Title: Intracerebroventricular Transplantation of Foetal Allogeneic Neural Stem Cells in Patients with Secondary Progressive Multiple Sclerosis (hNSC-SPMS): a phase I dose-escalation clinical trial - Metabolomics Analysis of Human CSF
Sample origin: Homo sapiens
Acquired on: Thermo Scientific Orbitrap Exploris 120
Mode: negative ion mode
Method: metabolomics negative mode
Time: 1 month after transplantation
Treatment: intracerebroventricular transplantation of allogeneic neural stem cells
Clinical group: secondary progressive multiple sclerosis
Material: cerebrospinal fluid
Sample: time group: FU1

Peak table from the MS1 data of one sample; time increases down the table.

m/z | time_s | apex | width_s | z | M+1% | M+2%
371.0658 | 124 | 1.1e5 | 3 | - | - | -
161.9136 | 124 | 1.0e5 | 2 | - | - | -
256.8463 | 124 | 9.4e4 | 5 | - | - | -
844.6067 | 124 | 8.6e4 | 7 | - | - | -
855.6594 | 124 | 8.0e4 | 5 | - | - | -
718.0275 | 124 | 6.6e4 | 2 | - | - | -
715.1258 | 124 | 6.6e4 | 4 | - | - | -
311.9813 | 124 | 6.4e4 | 3 | - | - | -
237.1496 | 124 | 1.2e6 | 2 | 1 | 14 | -
401.3021 | 124 | 1.0e6 | 1 | 1 | 28 | -
229.1809 | 124 | 6.5e5 | 2 | - | - | -
245.8450 | 124 | 4.1e5 | 5 | - | - | -
473.4032 | 124 | 2.9e5 | 2 | - | - | -
269.8894 | 124 | 1.8e5 | 5 | - | - | -
305.1757 | 124 | 1.5e5 | 1 | - | - | -
843.6593 | 124 | 1.5e5 | 6 | - | - | -
669.1206 | 124 | 1.3e5 | 5 | - | - | -
98.9068 | 124 | 1.3e5 | 5 | - | - | -
241.1809 | 124 | 1.1e5 | 3 | - | - | -
393.1045 | 124 | 9.1e4 | 5 | - | - | -
167.1077 | 124 | 8.3e4 | 2 | - | - | -
113.0244 | 124 | 8.3e4 | 9 | - | - | -
319.0517 | 124 | 8.1e4 | 2 | - | - | -
393.3127 | 124 | 7.7e4 | 2 | - | - | -
412.9560 | 124 | 7.6e4 | 1 | - | - | -
371.0841 | 124 | 6.5e4 | 4 | - | - | -
421.2989 | 124 | 6.3e4 | 5 | - | - | -
305.0671 | 124 | 9.9e5 | 1 | - | - | -
341.0436 | 124 | 6.5e5 | 1 | - | - | -
237.0440 | 124 | 6.4e5 | 1 | - | - | -
378.0532 | 124 | 5.4e5 | 2 | - | - | -
189.0921 | 124 | 3.9e5 | 2 | - | - | -
846.6228 | 124 | 3.7e5 | 6 | - | - | -
158.9391 | 124 | 1.6e5 | 4 | - | - | -
283.1915 | 124 | 1.5e5 | 2 | - | - | -
281.2485 | 124 | 1.4e5 | 3 | - | - | -
271.8877 | 124 | 1.4e5 | 5 | - | - | -
160.0378 | 124 | 1.3e5 | 78 | - | - | -
83.0251 | 124 | 1.2e5 | 2 | - | - | -
870.6789 | 124 | 1.1e5 | 7 | - | - | -
211.0951 | 124 | 1.0e5 | 2 | - | - | -
816.5760 | 124 | 9.8e4 | 5 | 1 | 80 | -
285.2072 | 124 | 9.2e4 | 6 | - | - | -
112.0517 | 124 | 8.5e4 | 9 | - | - | -
368.2652 | 124 | 7.8e4 | 5 | - | - | -
414.9533 | 124 | 6.9e4 | 2 | - | - | -
127.0401 | 124 | 6.8e4 | 2 | - | - | -
361.0632 | 125 | 1.4e6 | 2 | - | - | -
255.0546 | 125 | 1.3e6 | 1 | 1 | 7 | 14
213.1496 | 125 | 8.2e5 | 1 | - | - | -
271.1915 | 125 | 5.8e5 | 1 | - | - | -
379.0503 | 125 | 4.6e5 | 2 | 1 | 24 | -
446.1704 | 125 | 3.7e5 | 5 | - | - | -
215.0514 | 125 | 3.2e5 | 1 | - | - | -
362.0622 | 125 | 2.7e5 | 1 | - | - | -
256.2363 | 125 | 2.3e5 | 11 | - | - | -
381.1955 | 125 | 2.0e5 | 1 | - | - | -
358.0132 | 125 | 1.4e5 | 2 | - | - | -
818.5912 | 125 | 1.3e5 | 6 | 1 | 67 | -
94.9251 | 125 | 1.3e5 | 4 | - | - | -
282.9952 | 125 | 1.1e5 | 2 | - | - | -
447.0641 | 125 | 9.4e4 | 6 | - | - | -
429.0504 | 125 | 8.8e4 | 2 | - | - | -
435.0455 | 125 | 6.5e4 | 2 | - | - | -
301.0057 | 125 | 6.5e5 | 1 | - | - | -
293.1758 | 125 | 2.9e5 | 1 | - | - | -
509.3621 | 125 | 2.0e5 | 5 | - | - | -
155.1078 | 125 | 1.5e5 | 3 | - | - | -
216.8538 | 125 | 1.2e5 | 5 | - | - | -
893.1561 | 125 | 1.1e5 | 4 | - | - | -
833.6112 | 125 | 1.1e5 | 4 | - | - | -
804.6124 | 125 | 1.1e5 | 6 | - | - | -
361.2782 | 125 | 1.1e5 | 2 | - | - | -
857.6748 | 125 | 1.1e5 | 3 | - | - | -
729.1414 | 125 | 1.0e5 | 5 | - | - | -
219.1027 | 125 | 1.0e5 | 2 | - | - | -
303.0025 | 125 | 7.8e4 | 2 | - | - | -
810.5288 | 125 | 7.5e4 | 4 | - | - | -
685.1517 | 125 | 7.3e4 | 1 | - | - | -
526.2027 | 125 | 6.7e4 | 2 | - | - | -
844.6633 | 125 | 6.7e4 | 1 | - | - | -
159.0663 | 125 | 6.3e4 | 1 | - | - | -
371.1382 | 125 | 4.3e5 | 9 | - | - | -
375.0787 | 125 | 3.5e5 | 1 | - | - | -
357.2282 | 125 | 2.5e5 | 2 | - | - | -
363.0601 | 125 | 2.2e5 | 1 | - | - | -
871.6910 | 125 | 2.1e5 | 7 | 1 | 54 | -
249.8407 | 125 | 2.1e5 | 4 | - | - | -
869.6754 | 125 | 1.9e5 | 6 | - | - | -
403.3248 | 125 | 1.9e5 | 3 | - | - | -
158.9106 | 125 | 1.2e5 | 3 | - | - | -
112.9225 | 125 | 1.1e5 | 5 | - | - | -
403.3065 | 125 | 1.0e5 | 13 | - | - | -
832.6071 | 125 | 1.0e5 | 5 | - | - | -
503.1626 | 125 | 1.0e5 | 2 | - | - | -
804.1973 | 125 | 9.2e4 | 6 | - | - | -
594.1226 | 125 | 9.0e4 | 7 | - | - | -
745.1376 | 125 | 8.9e4 | 7 | - | - | -
437.2675 | 125 | 7.6e4 | 2 | - | - | -
226.8013 | 125 | 7.4e4 | 1 | - | - | -
311.2228 | 125 | 7.2e4 | 1 | - | - | -
670.1208 | 125 | 6.8e4 | 4 | - | - | -
870.6227 | 125 | 6.3e4 | 2 | - | - | -
533.4064 | 125 | 9.6e5 | 5 | - | - | -
283.2643 | 125 | 7.3e5 | 10 | - | - | -
411.2391 | 125 | 5.4e5 | 1 | - | - | -
403.2886 | 125 | 4.6e5 | 5 | - | - | -
377.2903 | 125 | 4.0e5 | 5 | 1 | 26 | -
169.8337 | 125 | 3.6e5 | 5 | - | - | -
366.1633 | 125 | 2.6e5 | 7 | - | - | -
366.2684 | 125 | 2.2e5 | 2 | - | - | -
174.8871 | 125 | 1.9e5 | 4 | - | - | -
597.0995 | 125 | 1.7e5 | 3 | - | - | -
205.0870 | 125 | 1.6e5 | 1 | - | - | -
171.8320 | 125 | 1.6e5 | 2 | - | - | -
224.8035 | 125 | 1.6e5 | 5 | - | - | -
471.2625 | 125 | 9.2e4 | 6 | - | - | -
295.0860 | 125 | 9.1e4 | 1 | - | - | -
451.2915 | 125 | 9.1e4 | 2 | - | - | -
527.2532 | 125 | 9.0e4 | 5 | - | - | -
761.5807 | 125 | 7.7e4 | 2 | - | - | -
409.2621 | 125 | 7.7e4 | 2 | - | - | -
797.1265 | 125 | 7.1e4 | 1 | - | - | -
425.1854 | 126 | 7.8e5 | 6 | 1 | 16 | -
377.0581 | 126 | 7.0e5 | 1 | - | - | -
595.1018 | 126 | 6.5e5 | 2 | - | - | -
306.2014 | 126 | 6.1e5 | 7 | - | - | -
367.0294 | 126 | 5.6e5 | 1 | - | - | -
519.3907 | 126 | 5.3e5 | 5 | 1 | 31 | -
417.3406 | 126 | 5.2e5 | 5 | 1 | 22 | -
411.1696 | 126 | 5.1e5 | 3 | 1 | 17 | -
417.3222 | 126 | 4.3e5 | 13 | - | - | -
445.2389 | 126 | 3.6e5 | 6 | - | - | -
357.1227 | 126 | 3.0e5 | 2 | - | - | -
367.1609 | 126 | 2.9e5 | 7 | - | - | -
377.2994 | 126 | 2.6e5 | 4 | - | - | -
673.0973 | 126 | 2.6e5 | 2 | - | - | -
177.0921 | 126 | 2.1e5 | 3 | - | - | -
391.2891 | 126 | 1.9e5 | 5 | - | - | -
253.2173 | 126 | 1.9e5 | 7 | - | - | -
465.3073 | 126 | 1.7e5 | 3 | - | - | -
367.2225 | 126 | 1.6e5 | 5 | - | - | -
473.3854 | 126 | 1.2e5 | 2 | - | - | -
895.1551 | 126 | 1.1e5 | 2 | - | - | -
359.2624 | 126 | 1.1e5 | 7 | - | - | -
455.2673 | 126 | 9.4e4 | 2 | - | - | -
248.0799 | 126 | 9.1e4 | 5 | - | - | -
287.2228 | 126 | 8.2e4 | 6 | - | - | -
185.1547 | 126 | 7.9e4 | 3 | - | - | -
671.1177 | 126 | 7.7e4 | 2 | - | - | -
611.3835 | 126 | 6.8e4 | 5 | - | - | -
497.1288 | 126 | 6.5e4 | 7 | - | - | -
157.1234 | 126 | 7.2e5 | 1 | - | - | -
221.8005 | 126 | 6.0e5 | 3 | - | - | -
335.1173 | 126 | 5.2e5 | 1 | - | - | -
421.1483 | 126 | 4.9e5 | 6 | - | - | -
65.0145 | 126 | 2.6e5 | 2 | - | - | -
449.2946 | 126 | 2.3e5 | 2 | - | - | -
155.0018 | 126 | 2.0e5 | 5 | - | - | -
420.1533 | 126 | 1.8e5 | 4 | - | - | -
242.0381 | 127 | 1.3e6 | 2 | - | - | -
127.0013 | 127 | 1.1e6 | 4 | - | - | -
545.2643 | 127 | 9.4e5 | 2 | - | - | -
352.2065 | 127 | 7.6e5 | 5 | - | - | -
93.0190 | 127 | 1.3e6 | 1 | - | - | -
227.0046 | 127 | 1.2e6 | 1 | - | - | -
123.9020 | 127 | 1.1e6 | 1 | - | - | -
383.1747 | 127 | 8.6e5 | 9 | - | - | -
136.8917 | 127 | 8.4e5 | 2 | - | - | -
114.9332 | 127 | 5.9e5 | 2 | - | - | -
125.8993 | 127 | 5.1e5 | 2 | - | - | -
150.0092 | 127 | 8.0e5 | 2 | - | - | -
316.0572 | 127 | 5.5e5 | 2 | - | - | -
375.0787 | 128 | 1.3e6 | 1 | - | - | -
361.0632 | 128 | 9.9e5 | 2 | - | - | -
359.0474 | 128 | 9.8e5 | 1 | - | - | -
167.0202 | 128 | 9.2e5 | 1 | - | - | -
167.8367 | 128 | 4.2e5 | 8 | - | - | -
395.2439 | 128 | 1.3e6 | 1 | - | - | -
263.0597 | 128 | 1.1e6 | 1 | - | - | -
417.3222 | 128 | 6.2e5 | 7 | - | - | -
673.0974 | 128 | 5.5e5 | 4 | - | - | -
174.8871 | 128 | 2.2e5 | 1 | - | - | -
530.0496 | 128 | 6.8e5 | 1 | - | - | -
304.9642 | 128 | 5.5e5 | 1 | - | - | -
377.2905 | 128 | 4.1e5 | 2 | - | - | -
501.0513 | 128 | 3.8e5 | 1 | - | - | -
411.0012 | 128 | 3.6e5 | 2 | - | - | -
377.2994 | 128 | 3.5e5 | 2 | - | - | -
311.1172 | 128 | 2.3e5 | 4 | - | - | -
169.0659 | 128 | 1.8e5 | 2 | - | - | -
435.2783 | 128 | 1.0e5 | 1 | - | - | -
357.0138 | 129 | 1.2e6 | 1 | 1 | 22 | -
203.1077 | 129 | 4.7e5 | 1 | - | - | -
313.2022 | 129 | 3.3e5 | 2 | - | - | -
426.3590 | 129 | 3.3e5 | 2 | - | - | -
871.6908 | 129 | 2.6e5 | 4 | - | - | -
156.9124 | 129 | 2.5e5 | 1 | - | - | -
465.0746 | 129 | 1.9e5 | 1 | - | - | -
459.1368 | 129 | 1.5e5 | 1 | - | - | -
596.1018 | 129 | 1.2e6 | 6 | - | - | -
598.0990 | 129 | 3.7e5 | 3 | 1 | 37 | -
520.3938 | 129 | 3.6e5 | 2 | - | - | -
521.1371 | 129 | 2.9e5 | 5 | - | - | -
421.0298 | 129 | 2.8e5 | 1 | - | - | -
381.1953 | 129 | 2.6e5 | 5 | - | - | -
744.1397 | 129 | 1.9e5 | 6 | 1 | 69 | -
418.3257 | 129 | 1.2e5 | 1 | - | - | -
461.1160 | 129 | 6.6e5 | 9 | 1 | 34 | 25
527.2530 | 129 | 1.4e5 | 1 | - | - | -
277.0333 | 129 | 6.8e5 | 1 | - | - | -
409.1905 | 129 | 6.3e5 | 1 | - | - | -
136.8632 | 129 | 4.4e5 | 3 | - | - | -
495.3001 | 129 | 4.1e5 | 1 | - | - | -
146.9659 | 129 | 2.4e5 | 2 | - | - | -
201.9061 | 129 | 1.4e5 | 2 | - | - | -
449.0977 | 130 | 1.1e6 | 2 | - | - | -
168.0197 | 130 | 4.8e5 | 2 | - | - | -
301.0058 | 130 | 4.3e5 | 1 | - | - | -
169.0169 | 130 | 3.3e5 | 2 | - | - | -
357.1228 | 130 | 3.1e5 | 4 | - | - | -
743.1392 | 130 | 2.5e5 | 7 | - | - | -
509.2611 | 130 | 2.1e5 | 5 | - | - | -
393.3125 | 130 | 1.2e5 | 3 | - | - | -
597.0988 | 130 | 8.7e5 | 5 | - | - | -
455.2141 | 130 | 3.1e5 | 1 | - | - | -
237.0441 | 130 | 2.6e5 | 1 | - | - | -
421.1561 | 130 | 2.3e5 | 1 | - | - | -
528.0703 | 130 | 2.1e5 | 2 | - | - | -
87.0088 | 130 | 1.6e5 | 4 | - | - | -
675.0957 | 130 | 1.5e5 | 2 | - | - | -
115.0764 | 130 | 1.4e5 | 2 | - | - | -
412.1716 | 130 | 1.4e5 | 6 | - | - | -
463.3281 | 130 | 8.0e5 | 1 | - | - | -
239.1264 | 130 | 6.8e5 | 2 | - | - | -
527.0206 | 130 | 6.4e5 | 1 | - | - | -
207.1391 | 130 | 5.9e5 | 2 | - | - | -
429.1801 | 130 | 5.0e5 | 4 | - | - | -
225.1109 | 130 | 3.7e5 | 1 | - | - | -
565.3959 | 130 | 3.5e5 | 1 | - | - | -
455.2676 | 130 | 1.3e5 | 4 | - | - | -
446.1704 | 131 | 9.8e5 | 6 | - | - | -
377.0037 | 131 | 6.4e5 | 1 | - | - | -
125.9003 | 131 | 2.9e5 | 4 | - | - | -
521.2193 | 131 | 1.3e5 | 4 | - | - | -
149.0095 | 131 | 1.2e6 | 2 | - | - | -
452.0724 | 131 | 9.3e5 | 1 | 1 | 34 | -
375.0597 | 131 | 6.9e5 | 1 | - | - | -
366.2175 | 131 | 5.5e5 | 2 | - | - | -
166.0442 | 131 | 2.2e5 | 3 | - | - | -
168.0235 | 131 | 2.1e5 | 3 | - | - | -
503.0694 | 131 | 1.9e5 | 2 | - | - | -
429.0467 | 131 | 1.9e5 | 1 | - | - | -
391.1252 | 131 | 1.9e5 | 3 | - | - | -
457.2101 | 131 | 1.8e5 | 5 | - | - | -
335.0033 | 131 | 1.3e6 | 1 | - | - | -
435.0820 | 131 | 9.8e5 | 1 | - | - | -
357.0680 | 131 | 5.3e5 | 1 | - | - | -
282.9948 | 131 | 4.1e5 | 1 | - | - | -
255.1966 | 131 | 3.6e5 | 2 | - | - | -
316.0570 | 131 | 3.6e5 | 2 | - | - | -
426.1870 | 131 | 3.0e5 | 7 | - | - | -
391.0911 | 131 | 2.7e5 | 2 | - | - | -
225.0322 | 131 | 2.6e5 | 3 | - | - | -
150.9888 | 131 | 1.9e5 | 1 | - | - | -
301.0411 | 131 | 1.6e5 | 2 | - | - | -
343.0525 | 131 | 1.5e5 | 2 | - | - | -
522.1376 | 131 | 1.3e5 | 2 | - | - | -
376.0783 | 131 | 1.2e5 | 3 | - | - | -
418.3253 | 131 | 1.2e5 | 4 | - | - | -
523.0618 | 131 | 1.0e5 | 1 | - | - | -
508.0311 | 131 | 8.8e4 | 4 | - | - | -
74.9906 | 131 | 8.1e4 | 2 | - | - | -
411.1696 | 131 | 7.6e5 | 9 | - | - | -
587.2207 | 131 | 6.1e5 | 1 | - | - | -
337.0003 | 131 | 5.9e5 | 1 | - | - | -
277.1809 | 131 | 5.7e5 | 1 | - | - | -
443.1414 | 131 | 5.1e5 | 6 | - | - | -
443.1958 | 131 | 4.4e5 | 6 | - | - | -
445.2809 | 131 | 3.8e5 | 1 | - | - | -
745.1182 | 131 | 3.7e5 | 4 | 1 | 53 | -
317.0547 | 131 | 3.3e5 | 1 | - | - | -
847.6258 | 131 | 2.9e5 | 5 | - | - | -
369.3009 | 131 | 2.7e5 | 3 | - | - | -
361.2781 | 131 | 2.7e5 | 4 | - | - | -
505.0515 | 131 | 2.0e5 | 2 | - | - | -
525.0414 | 131 | 2.0e5 | 1 | - | - | -
281.2486 | 131 | 1.9e5 | 7 | - | - | -
447.1712 | 131 | 1.8e5 | 4 | - | - | -
519.1035 | 131 | 1.7e5 | 4 | - | - | -
147.9588 | 131 | 1.5e5 | 7 | - | - | -
818.5922 | 131 | 1.3e5 | 4 | - | - | -
594.3756 | 131 | 1.2e5 | 4 | - | - | -
66.0097 | 131 | 1.0e5 | 2 | - | - | -
339.2360 | 131 | 1.0e5 | 3 | - | - | -
407.2655 | 132 | 1.3e6 | 9 | - | - | -
509.0645 | 132 | 1.3e6 | 1 | 1 | 36 | -
307.1943 | 132 | 7.8e5 | 6 | - | - | -
421.1483 | 132 | 7.3e5 | 7 | - | - | -
403.2886 | 132 | 7.1e5 | 4 | - | - | -
377.2903 | 132 | 6.4e5 | 5 | - | - | -
495.0488 | 132 | 4.4e5 | 1 | - | - | -
409.1361 | 132 | 4.3e5 | 1 | - | - | -
421.3090 | 132 | 4.0e5 | 2 | 1 | 37 | 43
485.0199 | 132 | 3.6e5 | 1 | - | - | -
392.3168 | 132 | 3.3e5 | 2 | - | - | -
419.2833 | 132 | 2.7e5 | 4 | - | - | -
939.1616 | 132 | 1.5e5 | 4 | - | - | -
223.0824 | 132 | 1.4e5 | 2 | - | - | -
359.2623 | 132 | 1.2e5 | 4 | - | - | -
222.1248 | 132 | 1.2e5 | 4 | - | - | -
201.9575 | 132 | 1.2e5 | 2 | - | - | -
185.1547 | 132 | 9.4e4 | 2 | - | - | -
653.3578 | 132 | 8.6e4 | 4 | - | - | -
227.2018 | 132 | 8.2e4 | 2 | - | - | -
136.8917 | 132 | 8.0e5 | 5 | - | - | -
431.3376 | 132 | 4.0e5 | 3 | 1 | 29 | -
334.1372 | 132 | 2.6e5 | 2 | - | - | -
701.5943 | 132 | 2.4e5 | 4 | - | - | -
253.1808 | 132 | 2.3e5 | 2 | - | - | -
146.9660 | 132 | 2.2e5 | 7 | - | - | -
227.1653 | 132 | 2.1e5 | 2 | - | - | -
307.2002 | 132 | 2.0e5 | 6 | - | - | -
201.9061 | 132 | 1.9e5 | 3 | - | - | -
869.6751 | 132 | 1.3e5 | 4 | - | - | -
314.0826 | 132 | 1.3e5 | 3 | - | - | -
121.0295 | 132 | 1.2e5 | 4 | - | - | -
301.0848 | 132 | 1.2e5 | 3 | - | - | -
397.2542 | 132 | 1.2e5 | 3 | - | - | -
156.9909 | 132 | 8.4e4 | 2 | - | - | -
161.0458 | 132 | 8.3e5 | 1 | - | - | -
194.0823 | 132 | 4.8e5 | 1 | - | - | -
315.0214 | 132 | 3.7e5 | 2 | - | - | -
441.0480 | 132 | 2.1e5 | 1 | - | - | -
745.1377 | 132 | 1.8e5 | 3 | - | - | -
251.0960 | 132 | 1.7e5 | 1 | - | - | -
343.2674 | 132 | 1.5e5 | 3 | - | - | -
179.0562 | 132 | 1.3e5 | 4 | - | - | -
94.9251 | 132 | 1.2e5 | 3 | - | - | -
213.1496 | 132 | 9.8e4 | 2 | - | - | -
327.2178 | 132 | 8.6e5 | 2 | 1 | 21 | -
375.0787 | 132 | 7.5e5 | 2 | - | - | -
313.2385 | 132 | 5.4e5 | 1 | - | - | -
147.9465 | 132 | 2.2e5 | 4 | - | - | -
101.0244 | 132 | 1.9e5 | 7 | - | - | -
153.8686 | 132 | 1.3e5 | 3 | - | - | -
594.1237 | 132 | 1.1e5 | 3 | - | - | -
115.0765 | 132 | 1.1e5 | 2 | - | - | -
444.1419 | 132 | 8.2e4 | 2 | - | - | -
417.3406 | 133 | 1.3e6 | 4 | 1 | 29 | -
283.2643 | 133 | 8.6e5 | 9 | - | - | -
306.1967 | 133 | 8.3e5 | 9 | - | - | -
311.0630 | 133 | 6.6e5 | 1 | - | - | -
655.1591 | 133 | 4.5e5 | 3 | 1 | 46 | -
253.2172 | 133 | 3.5e5 | 5 | - | - | -
670.1752 | 133 | 3.3e5 | 5 | - | - | -
501.4161 | 133 | 3.0e5 | 4 | - | - | -
403.3247 | 133 | 2.7e5 | 4 | - | - | -
445.0847 | 133 | 2.5e5 | 6 | - | - | -
352.2014 | 133 | 2.5e5 | 4 | - | - | -
671.1733 | 133 | 2.5e5 | 3 | 1 | 37 | -
119.9470 | 133 | 2.0e5 | 4 | - | - | -
92.9280 | 133 | 1.9e5 | 3 | - | - | -
611.4016 | 133 | 1.4e5 | 3 | - | - | -
269.2486 | 133 | 1.3e5 | 4 | - | - | -
804.6124 | 133 | 1.3e5 | 3 | - | - | -
387.2936 | 133 | 1.3e5 | 3 | - | - | -
132.9002 | 133 | 1.2e5 | 4 | - | - | -
803.1970 | 133 | 1.2e5 | 3 | - | - | -
611.3289 | 133 | 1.1e5 | 3 | - | - | -
472.2575 | 133 | 1.1e5 | 4 | - | - | -
146.0347 | 133 | 9.9e4 | 2 | - | - | -
579.3574 | 133 | 8.3e4 | 3 | - | - | -
515.2356 | 133 | 6.6e4 | 2 | - | - | -
519.3907 | 133 | 1.0e6 | 4 | - | - | -
894.1566 | 133 | 7.5e5 | 4 | 1 | 89 | -
241.1809 | 133 | 6.3e5 | 1 | 1 | 12 | -
473.3850 | 133 | 4.3e5 | 9 | 1 | 32 | -
465.3072 | 133 | 4.2e5 | 8 | - | - | -
405.3043 | 133 | 3.1e5 | 4 | - | - | -
391.2890 | 133 | 2.5e5 | 6 | - | - | -
279.1965 | 133 | 2.5e5 | 2 | - | - | -
593.3732 | 133 | 2.5e5 | 7 | - | - | -
368.2654 | 133 | 2.4e5 | 3 | - | - | -
241.2173 | 133 | 2.3e5 | 5 | - | - | -
404.2922 | 133 | 2.2e5 | 3 | - | - | -
427.1821 | 133 | 1.9e5 | 6 | - | - | -
822.1168 | 133 | 1.9e5 | 6 | - | - | -
617.4823 | 133 | 1.8e5 | 4 | - | - | -
534.3549 | 133 | 1.2e5 | 6 | - | - | -
585.5281 | 133 | 1.1e5 | 3 | - | - | -
435.2782 | 133 | 1.1e5 | 3 | - | - | -
481.3021 | 133 | 9.8e4 | 3 | - | - | -
469.1027 | 133 | 9.1e4 | 2 | - | - | -
409.2621 | 133 | 8.6e4 | 3 | - | - | -
431.0327 | 133 | 1.3e6 | 2 | - | - | -
391.0194 | 133 | 1.1e6 | 1 | 1 | 19 | -
517.0462 | 133 | 1.1e6 | 1 | 1 | 31 | 45
463.0589 | 133 | 5.4e5 | 1 | 1 | 28 | -
544.0649 | 133 | 3.9e5 | 1 | - | - | -
